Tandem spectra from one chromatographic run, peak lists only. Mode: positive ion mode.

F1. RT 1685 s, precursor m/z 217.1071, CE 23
x = [146.1141, 217.1067]
i = [19, 100]

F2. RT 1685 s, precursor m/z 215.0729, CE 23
x = [94.9398, 99.0081, 186.9236, 204.9341, 215.0730]
i = [23, 29, 26, 33, 100]

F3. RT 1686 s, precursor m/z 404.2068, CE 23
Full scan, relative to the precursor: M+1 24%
x = [50.6721, 51.7998, 54.5104, 62.0060, 66.6644, 69.7004, 81.7290, 88.6050, 101.7240, 107.6407, 151.1905, 154.5359, 157.4045, 162.6497, 185.2652]
i = [84, 75, 76, 70, 73, 71, 75, 83, 100, 70, 83, 75, 74, 84, 82]

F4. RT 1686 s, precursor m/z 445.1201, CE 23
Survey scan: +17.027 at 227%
x = [68.8978, 157.0602, 194.8068, 260.7931, 269.7073, 303.9507, 347.3827, 359.0287]
i = [37, 33, 34, 33, 30, 31, 31, 100]

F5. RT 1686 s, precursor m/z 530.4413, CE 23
x = [77.0205, 118.9663, 142.9284, 425.9772]
i = [90, 98, 100, 91]

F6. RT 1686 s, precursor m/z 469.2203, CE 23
x = [55.0419, 57.0282, 86.9398, 95.0465, 157.1761, 166.1244, 190.2130, 274.6953, 291.3636, 469.2200]
i = [18, 19, 21, 19, 21, 19, 18, 19, 19, 100]

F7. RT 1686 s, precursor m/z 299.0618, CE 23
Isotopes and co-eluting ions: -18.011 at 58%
x = [55.9931, 63.8877, 82.0675, 200.1287, 225.1278, 284.3041, 291.0314, 299.0615]
i = [76, 81, 68, 72, 92, 83, 85, 100]

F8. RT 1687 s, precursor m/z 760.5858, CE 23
x = [107.9674, 149.0447, 167.0557, 184.0737, 221.0844, 239.0957, 281.0521, 282.0528, 283.0488, 299.0619, 300.0630, 301.0599, 355.0713, 356.0723, 357.0682, 359.0294, 361.0265, 415.0381, 416.0383, 417.0359, 429.0900, 430.0896, 431.0862, 503.1068, 504.1084, 505.1052, 693.6350, 760.5822]
i = [13, 15, 28, 62, 29, 34, 39, 23, 41, 100, 54, 53, 28, 21, 21, 28, 19, 28, 16, 42, 35, 31, 61, 17, 25, 70, 13, 13]

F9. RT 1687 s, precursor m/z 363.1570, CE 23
x = [77.9765, 132.8375, 140.0508, 233.0549, 363.1570]
i = [29, 29, 29, 71, 100]

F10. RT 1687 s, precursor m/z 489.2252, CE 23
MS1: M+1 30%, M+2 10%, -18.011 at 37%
x = [325.7119, 418.9943, 458.7841, 489.2246]
i = [8, 8, 5, 100]

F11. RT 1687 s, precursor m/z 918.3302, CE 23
x = [194.1884, 280.2524, 304.3806, 325.1136, 363.1613, 382.0844, 748.6053, 759.2079, 760.8300, 908.9532]
i = [57, 54, 55, 100, 47, 57, 60, 59, 51, 58]

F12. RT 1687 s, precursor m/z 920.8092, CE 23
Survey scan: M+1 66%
x = [323.8849, 494.4858, 534.9122, 540.7698, 577.0482, 619.2729, 635.5915, 756.4796]
i = [96, 90, 89, 89, 92, 81, 98, 100]

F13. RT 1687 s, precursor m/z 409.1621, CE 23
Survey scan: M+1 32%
x = [50.8964, 80.9141, 85.0541, 88.9783, 319.0314, 358.8459, 409.1627]
i = [32, 27, 27, 31, 29, 33, 100]

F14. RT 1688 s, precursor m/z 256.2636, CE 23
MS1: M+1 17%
x = [116.0271, 256.2634]
i = [1, 100]

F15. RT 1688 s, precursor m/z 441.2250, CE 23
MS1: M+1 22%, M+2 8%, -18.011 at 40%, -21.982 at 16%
x = [237.1580, 280.6901, 286.2012, 311.1779, 382.7857, 441.2244]
i = [4, 4, 4, 4, 4, 100]

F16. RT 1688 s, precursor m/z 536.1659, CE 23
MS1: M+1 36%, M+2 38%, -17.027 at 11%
x = [82.0973, 171.0153, 181.8741, 281.0513, 299.0617, 411.0319, 415.0382]
i = [26, 21, 25, 28, 100, 30, 26]

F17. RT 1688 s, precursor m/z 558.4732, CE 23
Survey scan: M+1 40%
x = [80.9545, 200.0193, 372.0556, 478.1808, 481.4358]
i = [83, 100, 81, 84, 81]

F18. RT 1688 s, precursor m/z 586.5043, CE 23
x = [182.2035, 202.0888, 204.0101, 329.9286, 359.0548, 375.0295, 392.1595]
i = [47, 100, 47, 60, 48, 50, 52]

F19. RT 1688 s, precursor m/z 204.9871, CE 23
x = [88.9784, 90.0848, 204.9871]
i = [12, 10, 100]

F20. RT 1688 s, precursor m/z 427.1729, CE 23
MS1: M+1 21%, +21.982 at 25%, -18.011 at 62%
x = [57.9786, 62.0021, 105.0551, 129.8717, 204.1926, 230.8171, 395.8151, 427.1716]
i = [15, 17, 18, 15, 16, 17, 17, 100]

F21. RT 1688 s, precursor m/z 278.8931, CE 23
x = [55.7793, 71.6787, 91.6299, 94.7528, 99.5108, 104.6406, 106.7419, 117.5252, 160.6402, 191.2235, 247.4012, 248.7108, 275.4512]
i = [82, 80, 85, 88, 98, 100, 85, 94, 89, 100, 79, 79, 86]

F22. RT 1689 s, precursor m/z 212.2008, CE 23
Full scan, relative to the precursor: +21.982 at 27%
x = [48.9221, 52.1718, 55.5084, 71.7867, 74.0979, 104.3511, 108.3911, 110.1950, 115.6699, 126.5669, 182.4319, 212.2008]
i = [15, 14, 14, 16, 13, 13, 18, 16, 14, 14, 16, 100]

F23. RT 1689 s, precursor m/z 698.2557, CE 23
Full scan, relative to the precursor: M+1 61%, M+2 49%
x = [117.1317, 169.8386, 202.0658, 221.0665, 221.0842, 239.0953, 295.1031, 369.1218, 497.9569, 576.6271, 672.9836, 687.2396]
i = [33, 33, 81, 35, 65, 100, 71, 68, 36, 35, 33, 35]

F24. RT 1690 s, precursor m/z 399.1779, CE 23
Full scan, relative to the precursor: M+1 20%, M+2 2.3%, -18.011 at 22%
x = [61.0672, 119.0184, 148.8643, 202.0656, 399.1777]
i = [2, 2, 2, 2, 100]

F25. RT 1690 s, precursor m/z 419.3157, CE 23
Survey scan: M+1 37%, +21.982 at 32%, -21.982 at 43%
x = [55.9286, 73.9577, 153.8713, 202.1377]
i = [89, 100, 96, 92]

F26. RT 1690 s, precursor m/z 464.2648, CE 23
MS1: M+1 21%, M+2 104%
x = [74.0930, 90.9711, 121.8741, 205.7747, 334.1752, 340.7141]
i = [98, 100, 93, 97, 92, 100]

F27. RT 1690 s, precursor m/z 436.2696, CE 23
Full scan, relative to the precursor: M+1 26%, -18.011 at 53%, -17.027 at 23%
x = [96.0671, 109.9942, 258.0504, 293.9335, 341.8222, 355.8682]
i = [80, 79, 78, 100, 87, 98]

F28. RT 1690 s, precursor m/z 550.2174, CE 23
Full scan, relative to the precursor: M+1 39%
x = [202.0889, 257.9679, 328.1011, 486.0170]
i = [100, 52, 51, 54]

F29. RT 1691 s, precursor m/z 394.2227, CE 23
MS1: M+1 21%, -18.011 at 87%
x = [54.9980, 88.9782, 278.7039]
i = [93, 100, 95]

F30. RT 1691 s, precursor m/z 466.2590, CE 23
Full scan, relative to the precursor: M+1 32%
x = [70.8193, 71.4537, 83.7177, 111.5763, 127.3818, 192.5371]
i = [100, 81, 84, 92, 83, 83]

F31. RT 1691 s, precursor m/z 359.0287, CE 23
x = [61.0348, 81.0418, 202.0656, 254.9583, 290.8181]
i = [49, 54, 100, 58, 51]

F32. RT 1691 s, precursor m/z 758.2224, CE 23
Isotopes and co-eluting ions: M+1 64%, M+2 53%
x = [91.0508, 97.8784, 147.9237, 149.0451, 165.0511, 167.0558, 204.1567, 221.0846, 225.0429, 239.0953, 281.0510, 299.0616, 341.0175, 355.0698, 359.0286, 415.0368, 429.0885, 461.3296, 487.3081, 489.0572, 503.1069, 692.7972, 758.2266]
i = [4, 4, 4, 10, 4, 12, 4, 19, 10, 16, 40, 100, 7, 56, 35, 37, 58, 4, 5, 5, 56, 5, 6]

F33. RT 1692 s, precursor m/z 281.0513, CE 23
x = [72.6674, 102.7043, 106.5082, 108.4567, 108.8787, 193.4545, 274.8262, 281.0509]
i = [59, 43, 55, 54, 47, 49, 52, 100]

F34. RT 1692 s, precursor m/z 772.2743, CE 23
x = [80.9478, 107.9667, 150.9235, 221.0830, 239.0955, 265.9364, 280.8072, 736.8567]
i = [93, 81, 72, 100, 98, 77, 84, 81]

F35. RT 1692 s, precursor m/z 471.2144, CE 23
x = [54.9465, 67.8865, 110.8744, 120.1512, 120.9601, 135.9141, 166.8474, 344.8849, 471.2136]
i = [33, 46, 35, 35, 33, 38, 35, 36, 100]

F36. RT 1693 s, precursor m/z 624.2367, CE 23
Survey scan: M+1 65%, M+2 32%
x = [77.0295, 126.0209, 239.0943, 316.9674]
i = [56, 59, 100, 67]

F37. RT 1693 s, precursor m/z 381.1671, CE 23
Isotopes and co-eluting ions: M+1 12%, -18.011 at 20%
x = [62.9890, 85.9228, 181.1382, 182.0627, 204.1428, 297.7451, 331.9859, 381.1667]
i = [5, 5, 6, 5, 6, 6, 5, 100]

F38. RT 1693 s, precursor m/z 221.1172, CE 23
x = [50.9291, 90.9150, 90.9767, 147.1064, 165.8420, 221.1173]
i = [7, 9, 40, 8, 8, 100]

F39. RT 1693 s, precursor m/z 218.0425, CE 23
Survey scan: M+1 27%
x = [49.1100, 52.3857, 99.0517, 115.3727, 117.3767, 140.7122, 218.0425]
i = [21, 21, 21, 21, 25, 21, 100]

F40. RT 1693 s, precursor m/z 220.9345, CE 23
x = [57.0357, 77.0450, 90.9767, 128.0973, 158.9856, 171.9522]
i = [17, 22, 100, 22, 23, 24]

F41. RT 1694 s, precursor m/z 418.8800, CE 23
x = [57.9466, 76.9254, 82.9943, 112.0114]
i = [100, 93, 83, 93]

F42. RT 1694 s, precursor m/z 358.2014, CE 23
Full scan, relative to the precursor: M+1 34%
x = [89.0876, 110.8727, 139.0003, 208.2206, 246.1960, 330.4048]
i = [91, 80, 78, 89, 100, 83]

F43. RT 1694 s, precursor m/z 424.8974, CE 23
x = [52.9355, 75.0897, 120.0390, 145.0390, 153.8620]
i = [94, 100, 91, 89, 86]

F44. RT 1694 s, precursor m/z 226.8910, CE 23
x = [66.0184, 66.9881, 90.9766, 96.9613, 104.0049, 116.1140, 199.1732, 212.8770]
i = [77, 73, 100, 87, 77, 82, 94, 83]

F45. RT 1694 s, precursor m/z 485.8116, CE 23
x = [63.0939, 67.3921, 75.5798, 105.5200, 105.5875, 204.5008, 229.7809, 267.1306]
i = [77, 86, 91, 97, 77, 84, 100, 87]

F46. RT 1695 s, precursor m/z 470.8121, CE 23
x = [84.0210, 146.8228, 442.7663]
i = [77, 79, 100]

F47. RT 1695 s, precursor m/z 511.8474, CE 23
x = [65.0828, 90.5735, 133.3978, 179.5125, 182.7504, 264.5199]
i = [85, 79, 89, 81, 89, 100]

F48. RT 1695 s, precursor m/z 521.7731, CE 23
x = [63.0061, 86.0902, 134.9774, 290.1794, 388.8381, 473.2016]
i = [82, 87, 73, 82, 100, 93]

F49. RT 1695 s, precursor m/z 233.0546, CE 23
x = [50.0376, 88.9782, 233.0543]
i = [14, 15, 100]

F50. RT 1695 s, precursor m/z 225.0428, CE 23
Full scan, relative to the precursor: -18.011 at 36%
x = [128.8260, 202.0657, 202.0889, 225.0425]
i = [42, 82, 86, 100]

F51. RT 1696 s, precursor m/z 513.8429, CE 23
x = [132.0188, 136.1724, 194.1020, 471.3798, 496.8714]
i = [89, 93, 100, 96, 96]

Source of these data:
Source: Homo sapiens
Acquired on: Thermo Orbitrap Exploris 240
Treatment: HCMV infection (TB40/E-GFP)
Strain: HFF-hTERT fibroblasts
Material: cultured fibroblast cells
Time: 48 hours post infection
Sample: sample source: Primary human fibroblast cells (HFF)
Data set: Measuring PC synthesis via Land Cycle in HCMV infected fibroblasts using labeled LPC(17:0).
